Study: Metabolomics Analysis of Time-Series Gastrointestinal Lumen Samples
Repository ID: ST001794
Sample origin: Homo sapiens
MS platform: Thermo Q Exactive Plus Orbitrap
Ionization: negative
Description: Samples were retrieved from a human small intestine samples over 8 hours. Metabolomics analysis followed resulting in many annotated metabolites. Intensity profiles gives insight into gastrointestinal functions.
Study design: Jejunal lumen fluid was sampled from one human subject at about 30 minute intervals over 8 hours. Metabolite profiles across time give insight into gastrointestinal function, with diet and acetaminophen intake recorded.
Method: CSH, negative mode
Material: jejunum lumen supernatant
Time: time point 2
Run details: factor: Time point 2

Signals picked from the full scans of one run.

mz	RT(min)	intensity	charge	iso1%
142.0033	10.01	6.8e4	-	-
211.2261	10.02	3.0e5	-	-
430.9677	10.02	1.2e5	-	-
211.0661	10.03	1.0e5	-	-
302.9681	10.03	6.4e4	-	-
246.9801	10.03	5.6e4	-	-
274.9710	10.03	7.7e4	-	-
470.2671	10.03	6.3e4	-	-
166.9925	10.03	6.1e4	-	-
217.0063	10.03	5.6e4	-	-
213.1322	10.04	1.3e5	-	-
272.0951	10.04	7.5e4	-	-
196.0238	10.04	6.8e4	-	-
434.3370	10.05	2.1e5	-	-
325.1833	10.05	2.0e5	-	-
288.0298	10.05	1.7e5	-	-
129.0906	10.05	1.5e5	-	-
172.0965	10.05	1.3e5	-	-
220.0192	10.05	1.3e5	-	-
374.8935	10.05	1.2e5	-	-
577.4131	10.05	1.2e5	-	-
418.9660	10.05	1.2e5	-	-
480.9887	10.05	7.5e4	-	-
302.0878	10.05	7.2e4	-	-
322.8931	10.05	6.4e4	-	-
507.3736	10.05	2.3e5	-	-
256.2354	10.05	2.2e5	-	-
212.1004	10.05	2.0e5	-	-
450.3134	10.05	2.0e5	-	-
292.8906	10.05	1.9e5	-	-
394.2867	10.05	1.8e5	-	-
445.2201	10.05	1.8e5	-	-
373.0457	10.05	1.6e5	-	-
412.9164	10.05	1.6e5	-	-
820.6410	10.05	1.6e5	-	-
486.8986	10.05	1.4e5	-	-
891.6763	10.05	6.9e4	-	-
414.9977	10.05	6.5e4	-	-
212.0517	10.06	2.1e5	-	-
270.9742	10.06	1.3e5	-	-
482.3319	10.06	7.8e4	-	-
337.2352	10.06	6.8e4	-	-
434.9797	10.06	6.1e4	-	-
466.9723	10.06	5.4e4	-	-
116.0239	10.07	6.2e4	-	-
445.3526	10.07	6.1e4	-	-
137.0259	10.08	2.4e5	-	-
215.0811	10.08	7.4e4	-	-
405.3025	10.08	6.8e4	-	-
135.0343	10.08	3.0e5	-	-
192.9572	10.08	1.3e5	-	-
416.9527	10.08	5.7e4	-	-
213.0204	10.09	1.7e5	-	-
468.9689	10.10	1.5e5	-	-
256.9563	10.10	6.7e4	-	-
212.0483	10.11	2.1e5	-	-
330.9627	10.11	6.8e4	-	-
537.0153	10.11	6.2e4	-	-
213.1348	10.11	1.7e5	-	-
483.3263	10.11	7.4e4	-	-
138.0181	10.12	7.0e4	-	-
217.0380	10.13	1.2e5	-	-
383.1738	10.13	1.2e5	-	-
370.2427	10.13	7.2e4	-	-
277.0273	10.13	1.7e5	-	-
148.1116	10.13	1.6e5	-	-
359.9976	10.13	6.2e4	-	-
213.0154	10.14	1.1e5	-	-
480.9889	10.14	7.8e4	-	-
158.9703	10.14	6.6e4	-	-
218.9625	10.15	6.6e4	-	-
198.9742	10.15	5.9e4	-	-
242.9846	10.15	5.6e4	-	-
263.0117	10.16	1.7e5	-	-
214.0110	10.16	5.7e4	-	-
494.9680	10.17	1.3e5	-	-
213.1369	10.17	1.2e5	-	-
215.0810	10.17	6.9e4	-	-
272.0951	10.17	6.9e4	-	-
211.2264	10.17	2.6e5	-	-
232.9645	10.17	6.8e4	-	-
212.0517	10.18	2.3e5	-	-
409.2436	10.18	1.4e5	-	-
577.4131	10.18	1.3e5	-	-
370.8676	10.18	7.4e4	-	-
447.2171	10.18	5.7e4	-	-
344.9293	10.18	2.2e5	-	-
314.9677	10.18	6.0e4	-	-
216.9957	10.19	8.0e4	-	-
445.3527	10.19	7.2e4	-	-
400.9816	10.19	5.9e4	-	-
215.0814	10.20	1.7e5	-	-
359.0304	10.20	1.3e5	-	-
143.9899	10.20	1.3e5	-	-
220.9948	10.20	1.3e5	-	-
166.9924	10.20	7.7e4	-	-
507.3732	10.21	1.8e5	-	-
322.9476	10.21	1.7e5	-	-
256.0821	10.21	1.4e5	-	-
418.9116	10.21	6.8e4	-	-
